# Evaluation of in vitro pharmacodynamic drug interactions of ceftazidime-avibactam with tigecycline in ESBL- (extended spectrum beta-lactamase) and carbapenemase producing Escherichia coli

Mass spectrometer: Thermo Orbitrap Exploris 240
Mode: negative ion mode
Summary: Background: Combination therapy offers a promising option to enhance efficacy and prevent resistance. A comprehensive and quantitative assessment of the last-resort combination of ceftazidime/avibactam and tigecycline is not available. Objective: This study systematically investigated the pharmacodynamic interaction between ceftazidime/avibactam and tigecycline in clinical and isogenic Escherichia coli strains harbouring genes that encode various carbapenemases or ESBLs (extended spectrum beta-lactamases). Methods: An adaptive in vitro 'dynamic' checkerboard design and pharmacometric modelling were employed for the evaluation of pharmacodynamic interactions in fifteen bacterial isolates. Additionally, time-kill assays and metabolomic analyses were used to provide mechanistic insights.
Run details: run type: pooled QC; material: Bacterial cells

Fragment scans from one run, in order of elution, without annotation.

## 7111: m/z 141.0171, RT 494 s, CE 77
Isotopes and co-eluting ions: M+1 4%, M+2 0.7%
59.0139[100]

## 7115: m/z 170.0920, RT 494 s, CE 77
153.0659[100] 170.0916[48] 72.0092[42] 64.0186[17]

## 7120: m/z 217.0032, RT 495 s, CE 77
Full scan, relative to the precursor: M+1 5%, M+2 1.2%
59.0139[100] 174.9926[33] 217.0026[13]

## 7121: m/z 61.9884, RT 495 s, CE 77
61.9885[100] 45.9935[7]

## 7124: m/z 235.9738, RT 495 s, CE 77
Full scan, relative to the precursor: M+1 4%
59.0139[100] 74.0550[8] 94.6328[7] 187.8926[7] 58.3517[7]

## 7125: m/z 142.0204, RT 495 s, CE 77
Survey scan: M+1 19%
60.0173[100] 59.0139[93] 81.5798[19] 94.6219[18] 94.6127[17] 76.6586[17] 100.0057[17]

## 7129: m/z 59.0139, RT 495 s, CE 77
59.0140[100] 46.7772[27]

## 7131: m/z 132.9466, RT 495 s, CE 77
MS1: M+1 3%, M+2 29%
59.0141[100] 40.9082[71] 69.0453[66] 61.0140[63] 82.9925[58]

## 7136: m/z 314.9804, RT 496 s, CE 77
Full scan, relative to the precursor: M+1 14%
59.0140[100] 183.3725[56] 129.6014[54] 50.6907[50] 68.6772[48] 116.7476[44]

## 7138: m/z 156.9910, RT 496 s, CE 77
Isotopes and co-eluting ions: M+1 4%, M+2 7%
59.0139[100]

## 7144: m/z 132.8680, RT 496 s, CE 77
132.8679[100] 59.0140[8] 51.9462[7] 81.9345[7]

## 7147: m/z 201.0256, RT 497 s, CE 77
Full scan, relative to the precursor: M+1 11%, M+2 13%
59.0139[100] 201.0259[11] 157.0361[6]

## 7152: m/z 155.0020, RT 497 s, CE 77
77.1549[100] 51.4616[85] 79.7664[81]

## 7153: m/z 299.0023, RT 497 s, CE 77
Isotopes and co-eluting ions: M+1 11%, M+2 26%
59.0140[100] 201.0257[72] 127.7931[34] 292.1254[33] 61.8732[30]

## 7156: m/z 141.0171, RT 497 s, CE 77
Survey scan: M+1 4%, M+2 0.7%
59.0139[100]

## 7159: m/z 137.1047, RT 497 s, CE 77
137.1047[100] 93.0457[7] 131.0850[5] 40.9843[4]

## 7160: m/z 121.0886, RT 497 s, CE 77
121.0888[100] 99.5316[7] 95.4661[7] 42.7389[7] 105.6309[6] 103.4877[6] 81.0523[6]

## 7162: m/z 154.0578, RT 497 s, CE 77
47.9995[100] 82.0295[12] 74.2894[11] 74.2240[10] 98.3224[9] 125.2529[9] 135.9396[9]

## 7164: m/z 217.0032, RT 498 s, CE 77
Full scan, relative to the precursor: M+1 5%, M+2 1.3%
59.0139[100] 174.9928[35] 217.0025[13]

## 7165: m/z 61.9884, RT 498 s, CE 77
61.9885[100] 45.9935[8]

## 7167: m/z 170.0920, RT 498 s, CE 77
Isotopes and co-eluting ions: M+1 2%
153.0658[100] 170.0924[50] 72.0094[38] 102.3063[12] 43.8926[12] 81.3228[11]

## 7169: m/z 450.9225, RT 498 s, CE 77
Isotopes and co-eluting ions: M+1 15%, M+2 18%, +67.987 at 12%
59.0140[100] 359.3216[31] 301.0320[30] 437.3687[28] 98.8564[28]

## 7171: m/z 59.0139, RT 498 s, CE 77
59.0140[100]

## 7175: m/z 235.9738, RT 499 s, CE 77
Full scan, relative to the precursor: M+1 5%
59.0140[100] 54.0114[8] 89.0363[8] 200.7828[8]

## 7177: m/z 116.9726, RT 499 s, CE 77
73.0296[100] 99.0088[9] 59.0141[7] 71.9901[5]

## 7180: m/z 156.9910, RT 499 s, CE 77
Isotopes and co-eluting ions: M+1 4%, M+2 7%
59.0139[100]

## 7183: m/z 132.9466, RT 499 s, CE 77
65.0151[100] 106.3127[95]

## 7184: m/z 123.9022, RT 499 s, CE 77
123.9023[100] 62.8764[6] 62.4029[6] 93.6188[6]

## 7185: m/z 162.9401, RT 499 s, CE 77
61.9885[100] 43.3367[13] 131.0332[13] 102.3638[13] 106.6821[12] 63.2378[10] 41.1504[10]

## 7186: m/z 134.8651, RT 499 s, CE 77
134.8656[100] 92.0259[5] 45.8437[4]

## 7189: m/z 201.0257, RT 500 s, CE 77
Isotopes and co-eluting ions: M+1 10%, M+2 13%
59.0139[100] 201.0257[8] 157.0360[7]

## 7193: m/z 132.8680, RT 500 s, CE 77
132.8681[100] 59.0141[6] 72.9816[5]

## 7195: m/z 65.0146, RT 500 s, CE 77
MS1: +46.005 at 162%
65.0146[100] 58.4028[10]

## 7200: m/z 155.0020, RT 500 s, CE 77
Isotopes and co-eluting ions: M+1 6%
151.2971[100] 40.9091[94] 106.0777[87] 59.7349[85] 56.7782[85]

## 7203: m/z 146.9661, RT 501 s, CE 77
61.9884[100] 85.8798[4] 96.9434[4]

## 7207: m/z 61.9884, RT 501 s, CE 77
61.9885[100] 45.9935[7]

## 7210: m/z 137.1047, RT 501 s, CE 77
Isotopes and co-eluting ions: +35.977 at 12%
137.1048[100] 93.0465[5] 51.0538[5]

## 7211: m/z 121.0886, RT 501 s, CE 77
121.0887[100] 44.6705[6] 76.2313[6] 43.5201[6]

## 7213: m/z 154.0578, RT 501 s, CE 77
47.9995[100] 104.2472[11] 119.3505[9] 84.2824[9]

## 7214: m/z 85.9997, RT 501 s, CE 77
85.9998[100] 64.0292[37] 80.9003[31]

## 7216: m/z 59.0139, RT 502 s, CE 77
59.0139[100]

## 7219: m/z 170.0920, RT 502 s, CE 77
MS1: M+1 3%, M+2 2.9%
170.0917[100] 153.0656[91] 72.0095[44] 51.1668[26] 124.6653[25] 43.3538[22] 114.5534[20] 93.5158[20]

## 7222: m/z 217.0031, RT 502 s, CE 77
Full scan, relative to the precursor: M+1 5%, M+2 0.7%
59.0139[100] 60.0170[51] 77.6094[29] 80.3452[28] 156.4720[27] 55.4138[26]

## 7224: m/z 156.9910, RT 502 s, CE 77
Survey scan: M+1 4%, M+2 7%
59.0139[100]

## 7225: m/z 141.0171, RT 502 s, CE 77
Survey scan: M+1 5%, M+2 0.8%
59.0139[100]

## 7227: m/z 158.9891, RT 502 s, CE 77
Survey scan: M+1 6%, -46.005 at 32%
59.0139[100] 116.9287[10] 62.4542[7] 113.6915[7] 73.5479[7] 46.6714[6] 64.0180[6]

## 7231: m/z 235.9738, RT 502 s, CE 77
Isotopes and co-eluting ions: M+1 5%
59.0139[100] 98.3132[10] 96.1637[9] 83.8279[8] 73.4080[8] 66.3490[8] 101.4666[8] 146.4552[8] 68.9458[8]

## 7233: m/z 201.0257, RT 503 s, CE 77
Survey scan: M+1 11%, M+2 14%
59.0139[100] 201.0257[8] 157.0359[7]

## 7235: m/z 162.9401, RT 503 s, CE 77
61.9885[100] 57.1541[7] 91.1691[6] 58.0452[5] 69.5419[5] 42.2278[5]

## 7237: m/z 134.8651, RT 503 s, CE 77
134.8655[100] 92.0252[4] 41.0317[3]

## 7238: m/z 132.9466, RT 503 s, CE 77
91.2084[100] 75.8492[97] 69.6603[95] 58.3561[90] 107.6380[89] 53.8281[87] 94.4352[85] 71.1405[81]

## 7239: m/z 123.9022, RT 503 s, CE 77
123.9023[100] 94.0299[8] 48.9658[7]

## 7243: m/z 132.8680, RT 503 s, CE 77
132.8681[100] 67.1245[3] 44.3880[3]

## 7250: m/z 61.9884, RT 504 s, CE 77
61.9885[100] 45.9935[7]

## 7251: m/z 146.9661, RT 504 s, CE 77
61.9885[100] 45.9936[4]

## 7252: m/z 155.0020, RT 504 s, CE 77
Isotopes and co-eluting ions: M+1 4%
44.2877[100] 55.8689[99] 77.1980[98] 60.9145[97] 82.6421[93] 91.4795[93]

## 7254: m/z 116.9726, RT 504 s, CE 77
73.0296[100] 71.0502[6] 99.9262[5] 94.0936[5]

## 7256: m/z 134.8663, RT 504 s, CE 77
134.8656[100] 132.9898[3] 85.0996[3] 92.0257[3] 93.9806[3]

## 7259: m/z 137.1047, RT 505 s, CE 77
137.1048[100] 93.0349[7] 76.9699[6]

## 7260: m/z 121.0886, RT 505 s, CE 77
121.0887[100] 48.8445[8] 77.5918[8] 70.6257[8] 43.6763[7]
